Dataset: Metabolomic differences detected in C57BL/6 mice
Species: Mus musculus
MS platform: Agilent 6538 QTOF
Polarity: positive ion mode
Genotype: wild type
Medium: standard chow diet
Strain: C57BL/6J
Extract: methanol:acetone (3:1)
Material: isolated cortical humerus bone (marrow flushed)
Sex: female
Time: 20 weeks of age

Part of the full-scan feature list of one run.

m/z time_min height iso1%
140.540 7.02 5.9e3 -
597.268 7.02 5.6e3 -
1017.674 7.02 5.6e3 -
524.791 7.02 5.4e3 -
1085.643 7.02 5.2e3 58
603.292 7.02 4.9e3 -
564.308 7.02 4.5e3 -
538.414 7.02 4.5e3 -
112.987 7.02 4.4e3 -
670.446 7.02 4.0e3 44
282.014 7.02 4.0e3 -
255.999 7.02 4.0e3 -
259.652 7.02 3.9e3 54
310.028 7.02 3.3e3 -
529.318 7.02 3.2e3 54
537.809 7.02 3.1e3 -
276.129 7.02 3.0e3 -
1061.640 7.02 2.9e3 -
311.162 7.02 2.3e3 -
1167.538 7.02 2.3e3 -
837.676 7.02 2.3e3 -
111.513 7.04 1.1e4 -
596.257 7.04 1.0e4 -
523.796 7.04 9.5e3 -
116.069 7.04 9.4e3 -
497.463 7.04 7.8e3 -
598.263 7.04 5.8e3 -
296.050 7.04 4.0e3 -
240.235 7.04 3.8e3 -
459.241 7.04 3.6e3 -
156.517 7.04 3.5e3 -
109.099 7.04 3.4e3 -
479.325 7.04 2.8e3 -
313.590 7.04 2.6e3 -
295.188 7.04 2.5e3 -
317.606 7.04 2.3e3 -
182.958 7.04 1.9e3 -
149.030 7.04 1.8e3 -
580.281 7.06 7.9e3 44
536.399 7.06 3.7e3 -
